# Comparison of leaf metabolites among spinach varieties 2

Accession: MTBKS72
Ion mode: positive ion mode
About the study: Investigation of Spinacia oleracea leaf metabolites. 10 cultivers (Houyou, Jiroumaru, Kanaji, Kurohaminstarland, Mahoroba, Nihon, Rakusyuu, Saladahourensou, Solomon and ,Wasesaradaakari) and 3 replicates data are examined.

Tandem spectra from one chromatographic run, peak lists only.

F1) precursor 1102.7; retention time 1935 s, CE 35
339.2|9
485.3|21
486.4|17
607.4|10
647.3|32
648.3|14
665.3|100
666.4|45
892.5|10
970.6|7
1043.4|15
1044.5|11
1083.6|22
1084.6|24

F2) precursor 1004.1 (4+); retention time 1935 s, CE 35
837.6|36
865.9|27
871.6|39
907.2|54
944.0|17
957.7|100
1049.9|41
1050.6|29
1063.7|27
1100.7|41
1136.0|18
1141.8|42
1170.3|74
1205.9|19

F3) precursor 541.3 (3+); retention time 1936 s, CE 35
453.8|1
491.5|14
497.8|4
498.4|1
509.9|10
525.7|7
680.4|4
728.4|1
736.7|100
737.4|9
738.0|2

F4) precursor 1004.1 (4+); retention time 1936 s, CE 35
736.9|22
828.2|20
837.4|31
866.0|25
907.1|20
944.1|23
957.5|100
1049.8|87
1063.7|28
1100.7|63
1141.7|68
1170.1|68
1241.2|23
1242.2|21

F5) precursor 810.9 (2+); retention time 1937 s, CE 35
666.1|22
679.9|65
680.5|50
722.6|26
727.9|11
736.3|100
737.1|81
788.1|31
793.2|14
1065.5|15
1164.5|31
1165.5|15
1221.5|14
1222.6|11

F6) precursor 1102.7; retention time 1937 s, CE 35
485.3|23
486.4|17
607.4|8
608.4|8
647.3|27
648.4|21
665.3|100
666.4|78
892.4|10
893.5|7
989.6|6
1044.6|18
1083.7|15
1084.6|41

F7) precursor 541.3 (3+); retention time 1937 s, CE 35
482.3|3
491.6|11
498.1|3
509.9|11
525.2|2
525.9|7
529.4|1
583.1|3
626.2|1
680.4|6
736.8|100

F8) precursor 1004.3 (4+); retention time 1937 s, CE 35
837.6|50
866.0|40
871.8|50
907.1|64
957.5|83
958.2|49
984.6|49
1049.9|96
1063.8|53
1100.6|99
1136.1|55
1141.6|56
1170.4|100
1241.3|31

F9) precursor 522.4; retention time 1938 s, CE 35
184.1|34
345.1|4
346.2|9
347.2|3
504.4|100

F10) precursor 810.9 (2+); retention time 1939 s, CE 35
666.1|28
680.1|72
722.6|21
736.4|100
737.1|70
788.1|27
792.9|8
793.6|9
994.4|8
1065.5|12
1164.6|24
1165.6|17
1221.7|10
1222.6|7

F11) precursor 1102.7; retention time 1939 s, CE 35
339.2|8
485.3|25
486.3|17
607.4|12
647.4|28
648.3|19
665.3|100
666.4|69
892.4|13
971.6|7
1043.5|11
1044.4|17
1083.7|23
1084.7|33

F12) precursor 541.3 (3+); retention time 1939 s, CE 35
456.4|1
482.2|1
491.6|11
497.8|1
498.4|2
509.9|14
525.4|2
526.1|4
583.2|3
680.3|5
728.5|1
736.9|100

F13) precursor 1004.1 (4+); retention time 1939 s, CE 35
837.5|39
871.3|40
907.0|65
943.9|28
957.6|100
1049.9|74
1063.7|40
1100.7|77
1136.1|35
1141.5|30
1170.2|86
1205.6|29
1241.2|30
1242.0|28

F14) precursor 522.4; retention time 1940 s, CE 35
184.2|37
258.2|1
345.2|4
346.2|7
347.2|2
504.4|100

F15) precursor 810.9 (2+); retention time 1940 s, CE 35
666.1|16
679.8|27
680.5|24
722.3|9
723.0|8
736.6|100
737.5|11
787.9|8
788.6|9
793.2|7
1065.5|6
1164.5|16
1165.5|9
1221.6|7

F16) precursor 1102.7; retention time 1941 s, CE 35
339.2|8
485.3|21
486.2|28
608.4|8
647.3|26
648.4|32
665.3|92
666.4|100
891.6|8
892.5|13
971.6|8
1044.5|24
1083.6|9
1084.7|57

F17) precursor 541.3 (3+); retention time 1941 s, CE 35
454.0|1
482.2|2
491.6|13
498.2|3
509.9|9
525.3|1
526.0|7
583.1|1
626.4|1
680.3|5
736.9|100

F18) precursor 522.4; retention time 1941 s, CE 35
184.1|33
345.2|6
346.1|8
347.2|2
504.4|100

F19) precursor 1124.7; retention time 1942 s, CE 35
864.5|2
949.7|1
994.6|6
995.6|5
1037.7|3
1038.7|4
1062.8|2
1065.7|77
1066.6|100
1067.7|3
1095.7|3
1096.8|4
1105.7|15
1106.7|25

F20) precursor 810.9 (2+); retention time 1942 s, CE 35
666.1|12
680.1|47
722.6|14
727.8|5
736.7|100
788.1|18
793.6|8
801.7|6
994.5|5
1065.5|8
1164.6|14
1165.6|10
1221.6|7
1222.6|3

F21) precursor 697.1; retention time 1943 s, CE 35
260.1|8
271.2|2
291.2|1
299.2|2
330.2|14
335.0|2
345.2|100
353.2|17

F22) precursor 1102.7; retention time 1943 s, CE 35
339.2|8
485.3|20
486.3|25
607.3|7
608.4|9
647.3|24
648.4|31
665.3|77
666.3|100
892.3|20
1043.8|8
1044.5|19
1083.7|7
1084.6|44

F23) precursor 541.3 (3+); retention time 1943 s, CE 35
491.2|1
491.8|11
498.2|4
509.9|9
525.1|1
525.9|7
533.7|1
583.2|2
626.4|2
680.4|5
736.9|100
738.2|1
1066.4|1
1222.8|1

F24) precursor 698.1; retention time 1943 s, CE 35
260.2|9
261.1|7
271.1|2
273.2|1
299.2|2
300.1|1
330.2|14
331.1|10
335.0|3
336.1|1
345.1|100
346.1|71
353.0|16
354.0|10

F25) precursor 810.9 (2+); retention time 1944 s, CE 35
665.8|14
666.5|16
680.1|83
680.9|14
722.6|18
736.4|100
737.0|78
788.2|37
793.6|11
1065.5|15
1164.5|28
1165.5|15
1221.6|13
1222.6|9

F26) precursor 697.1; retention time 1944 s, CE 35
260.1|8
271.1|1
299.2|2
330.1|15
335.0|2
345.1|100
353.1|14

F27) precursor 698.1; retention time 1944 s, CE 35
260.1|9
261.2|3
271.2|1
299.2|2
330.1|13
331.2|4
335.0|3
345.1|100
346.1|28
353.1|15
354.1|4

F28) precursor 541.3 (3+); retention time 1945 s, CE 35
405.1|1
474.8|1
482.3|2
491.7|12
498.2|2
509.9|10
525.9|5
582.7|1
583.4|1
626.5|2
680.3|5
736.9|100
738.0|1

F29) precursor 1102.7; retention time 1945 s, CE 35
339.2|6
485.3|23
486.3|15
607.3|12
647.4|33
648.4|13
665.3|100
666.3|49
892.4|11
970.5|6
1043.2|13
1044.4|14
1083.5|19
1084.6|25

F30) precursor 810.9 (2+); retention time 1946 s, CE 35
665.9|18
679.8|49
680.5|27
722.7|20
736.4|100
737.0|75
788.1|27
793.2|12
801.7|9
1065.5|12
1164.6|24
1165.6|16
1221.7|7
1222.6|7

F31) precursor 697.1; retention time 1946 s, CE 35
260.1|8
271.2|1
273.0|1
299.1|2
330.1|14
335.1|2
345.1|100
353.1|15

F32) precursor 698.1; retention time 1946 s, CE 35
243.1|1
260.0|11
261.1|5
271.1|1
273.2|1
299.2|2
330.1|14
331.2|6
335.1|3
336.1|1
345.1|100
346.2|49
353.0|18
354.2|7

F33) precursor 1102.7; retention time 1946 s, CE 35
339.2|10
485.4|26
486.3|21
607.4|10
608.4|8
647.3|27
648.3|26
665.3|100
666.4|99
892.4|17
1043.4|9
1044.5|24
1083.6|17
1084.6|45

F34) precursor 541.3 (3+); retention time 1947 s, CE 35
456.3|1
482.3|1
491.7|13
498.1|3
510.0|10
525.0|1
526.0|5
583.0|2
626.4|1
680.4|5
681.1|1
737.0|100

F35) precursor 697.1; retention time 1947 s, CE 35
260.2|9
261.2|1
271.2|2
273.1|1
299.1|2
317.1|1
330.1|13
335.1|2
345.1|100
353.0|17

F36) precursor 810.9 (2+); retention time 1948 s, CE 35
666.0|17
680.2|81
722.7|24
727.7|6
736.3|100
737.0|71
788.1|33
793.4|11
801.6|8
994.4|6
1065.5|14
1164.6|27
1165.5|13
1221.6|12

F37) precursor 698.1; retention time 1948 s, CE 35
260.2|9
261.2|3
271.2|2
273.1|2
299.1|2
300.2|1
330.2|13
331.2|6
335.1|3
345.1|100
346.1|44
353.1|16
354.0|8

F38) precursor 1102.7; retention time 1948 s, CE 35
339.2|7
485.3|22
486.3|19
607.3|9
647.3|31
648.4|24
665.3|100
666.4|58
891.4|10
892.5|11
1043.4|10
1044.5|13
1083.6|16
1084.7|29

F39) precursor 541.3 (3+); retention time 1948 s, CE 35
482.5|2
491.7|15
498.2|4
509.9|14
526.1|5
583.4|2
626.4|1
680.5|4
728.4|2
737.0|100
808.5|1
809.5|1

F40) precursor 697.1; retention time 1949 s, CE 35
260.1|9
271.1|1
273.3|1
299.1|2
330.1|14
335.0|2
345.1|100
353.1|15

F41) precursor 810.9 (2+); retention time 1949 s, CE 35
666.1|24
680.1|87
680.9|8
722.6|22
736.4|100
737.1|87
788.1|33
793.6|16
801.8|10
994.5|9
1065.5|15
1164.5|32
1165.5|18
1221.5|14

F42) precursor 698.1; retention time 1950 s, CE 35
260.1|8
261.2|3
271.1|1
273.2|1
299.1|2
330.1|13
331.2|4
335.0|3
345.1|100
346.1|31
353.1|16
354.2|5

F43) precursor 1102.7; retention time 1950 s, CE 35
339.2|7
485.3|23
486.3|20
607.3|7
647.3|35
648.3|17
665.3|100
666.3|51
891.4|7
892.3|12
1043.4|15
1044.4|13
1083.6|18
1084.6|28

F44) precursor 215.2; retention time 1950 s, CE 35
161.2|2
179.1|14
197.1|100

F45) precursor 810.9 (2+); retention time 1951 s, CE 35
666.2|13
680.1|49
681.0|10
722.7|12
736.6|100
737.5|9
788.1|16
793.5|8
801.7|7
1065.5|9
1164.6|17
1165.6|12
1221.7|7
1222.6|7

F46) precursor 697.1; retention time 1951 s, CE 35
260.2|8
271.0|2
291.1|1
299.1|2
330.1|14
335.1|2
345.1|100
353.2|16

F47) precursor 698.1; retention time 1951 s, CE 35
260.1|10
261.2|6
271.2|2
299.2|2
300.2|2
330.0|16
331.1|11
335.0|4
345.1|100
346.1|68
353.1|17
354.1|10

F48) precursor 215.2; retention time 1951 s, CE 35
161.2|2
179.2|14
197.1|100

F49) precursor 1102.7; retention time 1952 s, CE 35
485.3|17
486.3|13
607.3|7
608.4|6
647.3|28
648.3|19
665.3|100
666.4|39
891.4|6
892.5|11
1043.4|10
1044.5|14
1083.6|16
1084.6|24

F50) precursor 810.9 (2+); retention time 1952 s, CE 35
665.8|8
666.5|6
680.1|42
681.0|5
722.7|12
728.0|5
736.6|100
737.5|9
788.1|18
793.3|8
1065.4|7
1164.5|15
1165.6|9
1221.5|7

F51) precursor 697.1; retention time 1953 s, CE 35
260.1|8
271.2|2
273.1|1
299.2|3
330.0|14
335.2|3
345.1|100
353.1|15

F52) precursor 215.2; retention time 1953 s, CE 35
161.2|2
179.1|14
197.1|100

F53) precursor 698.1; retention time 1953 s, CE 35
260.1|10
261.2|5
271.2|2
299.0|2
300.2|2
329.3|1
330.1|12
331.2|9
335.1|3
336.1|2
345.1|100
346.1|70
353.1|16
354.2|11

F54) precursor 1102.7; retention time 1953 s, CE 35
339.2|11
485.3|29
486.3|17
607.3|11
608.4|10
647.4|31
648.4|30
665.3|99
666.4|100
892.5|19
1043.7|11
1044.6|24
1083.6|18
1084.6|40

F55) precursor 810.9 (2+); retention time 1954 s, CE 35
666.1|12
680.1|58
722.4|8
723.1|9
736.6|100
737.5|16
787.9|10
788.6|15
793.4|9
1065.5|10
1164.6|19
1165.7|11
1221.6|6
1222.6|6

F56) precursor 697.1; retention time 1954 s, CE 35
260.1|8
271.2|2
273.1|1
299.1|3
330.1|14
335.0|3
345.1|100
353.0|14

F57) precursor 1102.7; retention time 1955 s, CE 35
339.2|9
485.3|24
486.3|19
607.3|13
608.3|8
647.4|37
648.4|22
665.3|100
666.3|72
892.5|14
1043.3|9
1044.5|23
1083.5|16
1084.7|39

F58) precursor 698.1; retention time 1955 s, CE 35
260.1|10
261.2|7
271.2|2
299.1|3
300.1|2
317.2|1
330.1|17
331.2|11
335.0|2
335.9|1
345.1|100
346.1|81
353.0|18
354.1|13

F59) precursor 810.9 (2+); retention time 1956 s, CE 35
666.1|23
679.8|39
680.5|44
722.5|15
723.1|15
736.4|100
737.0|74
787.8|20
788.6|15
793.3|12
1065.6|15
1164.5|32
1165.5|22
1221.6|12

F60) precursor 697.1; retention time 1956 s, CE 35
260.0|8
271.1|1
273.2|1
299.1|2
330.0|13
335.1|2
345.1|100
353.2|15

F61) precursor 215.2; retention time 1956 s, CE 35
161.3|3
179.2|14
197.1|100

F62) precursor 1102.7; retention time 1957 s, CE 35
339.2|10
485.4|19
486.4|24
608.4|9
647.3|32
648.4|27
665.3|100
666.3|88
892.4|15
893.4|11
1043.3|8
1044.5|25
1083.7|17
1084.7|42

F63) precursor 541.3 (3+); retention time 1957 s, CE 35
405.3|1
491.6|13
492.2|2
498.1|2
509.9|9
525.2|2
525.9|6
583.0|1
626.5|1
680.4|3
736.9|100

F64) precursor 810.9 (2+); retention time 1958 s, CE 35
666.1|16
679.8|23
680.6|29
722.7|12
727.8|6
736.6|100
737.4|10
788.0|17
793.1|8
1065.6|6
1164.6|15
1165.6|10
1221.6|8
1222.6|4

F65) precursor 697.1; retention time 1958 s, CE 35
260.2|8
271.2|2
273.3|1
299.2|2
317.2|1
330.1|14
335.0|2
345.1|100
353.1|15

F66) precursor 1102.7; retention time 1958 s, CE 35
339.4|7
485.3|24
486.3|15
607.3|10
647.3|28
648.3|14
665.3|100
666.3|50
891.6|7
892.5|8
1043.5|14
1044.5|16
1083.6|17
1084.7|27

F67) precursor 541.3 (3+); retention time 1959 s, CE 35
456.2|1
482.2|2
491.6|14
498.1|4
509.9|8
525.9|5
529.5|2
582.7|1
583.3|2
626.3|1
680.3|5
736.8|100
737.5|6

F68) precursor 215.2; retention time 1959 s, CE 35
156.1|1
179.1|14
180.0|1
197.1|100
198.3|2

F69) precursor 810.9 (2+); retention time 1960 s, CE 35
666.0|14
680.1|49
680.9|7
722.7|13
736.6|100
737.4|10
787.9|8
788.5|11
793.2|9
1065.5|7
1066.5|4
1164.5|16
1165.6|10
1221.7|8

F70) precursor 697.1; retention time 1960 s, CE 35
260.1|9
271.0|1
273.1|1
299.1|2
329.3|1
330.1|13
335.1|3
345.1|100
353.0|16

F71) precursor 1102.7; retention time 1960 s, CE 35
485.3|23
486.4|19
607.2|10
608.3|8
647.3|23
648.3|24
665.3|100
666.3|73
892.4|12
893.5|8
1043.4|7
1044.5|18
1083.6|10
1084.6|41

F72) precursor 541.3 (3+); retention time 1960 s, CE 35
456.3|1
482.1|2
491.6|12
498.0|4
509.9|11
525.6|5
529.4|1
583.1|2
680.3|5
681.0|1
736.8|100
737.5|10

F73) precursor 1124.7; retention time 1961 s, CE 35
863.4|1
864.6|2
899.8|1
994.6|4
995.6|7
1037.8|2
1038.7|5
1065.6|53
1066.6|100
1067.5|2
1095.6|2
1096.6|4
1105.8|16
1106.7|22

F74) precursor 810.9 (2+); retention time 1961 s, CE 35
666.1|22
679.9|58
680.5|39
722.6|25
728.1|6
736.3|91
737.0|100
788.1|33
793.6|15
801.7|9
1065.5|15
1164.6|27
1165.5|13
1221.6|13

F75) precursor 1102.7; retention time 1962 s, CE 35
339.3|10
485.3|26
486.3|17
607.3|10
647.2|34
648.3|23
665.4|100
666.4|79
891.5|8
892.4|12
1043.7|9
1044.5|20
1083.6|19
1084.6|37

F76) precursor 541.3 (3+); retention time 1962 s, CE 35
453.8|1
475.2|1
482.2|2
491.6|15
497.8|2
498.4|2
509.9|12
525.4|1
526.0|10
583.0|2
680.4|6
728.4|1
736.8|100
737.5|7

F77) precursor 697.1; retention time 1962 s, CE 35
260.1|9
271.2|1
299.2|2
330.2|13
335.1|2
345.1|100
353.1|15

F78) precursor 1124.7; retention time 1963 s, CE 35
864.5|2
899.6|2
949.7|1
994.7|4
995.6|6
1038.0|2
1038.7|3
1065.8|48
1066.7|100
1067.8|2
1095.6|1
1096.8|5
1105.8|8
1106.7|24

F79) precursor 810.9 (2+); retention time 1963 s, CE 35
666.1|14
680.0|48
681.0|6
722.6|13
736.6|100
737.5|9
788.1|18
788.9|4
793.1|7
1065.5|8
1164.6|17
1165.6|8
1221.5|7
1222.7|3

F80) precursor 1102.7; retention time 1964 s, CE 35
339.3|9
485.4|22
486.3|18
607.3|9
647.3|31
648.4|23
665.3|100
666.3|81
892.4|17
893.3|8
1043.6|10
1044.5|20
1083.7|15
1084.7|41

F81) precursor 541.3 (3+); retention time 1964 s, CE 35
453.9|1
491.5|11
497.7|1
498.3|3
509.8|8
525.4|1
526.1|4
583.2|2
626.4|1
680.2|3
736.9|100
1222.6|1

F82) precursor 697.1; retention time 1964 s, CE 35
260.2|8
271.1|2
299.1|2
330.2|13
335.0|2
345.1|100
353.1|15
598.5|1

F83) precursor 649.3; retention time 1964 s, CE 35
210.3|59
345.0|54
358.9|18
419.4|29
457.3|100
550.4|35
557.2|22
571.1|38
617.0|35
631.3|58

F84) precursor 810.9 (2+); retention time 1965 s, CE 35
665.9|10
680.0|66
722.3|10
736.4|100
737.0|66
787.9|17
788.7|13
793.1|10
801.7|10
1065.5|11
1164.6|26
1165.6|15
1221.6|11
1222.6|10

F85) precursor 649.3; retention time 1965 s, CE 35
303.1|19
305.3|45
313.4|10
330.2|33
345.1|74
359.4|16
375.5|17
512.9|17
575.3|25
630.9|100
631.7|77

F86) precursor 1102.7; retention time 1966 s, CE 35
485.3|12
486.3|15
487.3|6
608.4|9
647.4|16
648.4|17
665.3|56
666.3|100
892.4|6
893.3|6
989.4|8
1044.6|21
1083.9|8
1084.7|30

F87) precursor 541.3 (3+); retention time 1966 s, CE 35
456.4|1
482.1|3
491.6|13
497.7|2
498.4|2
510.0|8
525.8|5
583.2|3
626.4|1
680.1|4
728.4|2
736.8|100
737.5|16
1222.8|1

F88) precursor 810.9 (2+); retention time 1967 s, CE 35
666.0|12
680.1|57
722.6|13
736.6|100
737.5|10
787.9|14
788.7|7
793.8|11
1065.5|8
1066.6|4
1164.6|17
1165.6|11
1221.6|7
1222.6|4

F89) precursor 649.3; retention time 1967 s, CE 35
262.3|37
315.5|37
337.3|100
341.1|78
345.2|43
433.3|41
535.4|86
539.7|19
557.0|35
560.3|72
595.5|31
606.4|59
631.5|16
632.7|61

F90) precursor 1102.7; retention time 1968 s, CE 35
485.3|28
486.3|23
607.4|11
608.5|10
647.4|40
648.4|25
665.3|100
666.3|90
892.4|14
970.6|8
1043.5|8
1044.5|25
1083.6|15
1084.7|42

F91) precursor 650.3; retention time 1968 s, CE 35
221.4|22
236.0|55
238.9|22
346.6|100
406.3|82
439.5|36
466.1|67
469.3|78
484.4|28
532.9|10
587.2|15
591.0|14
618.0|97
631.7|27
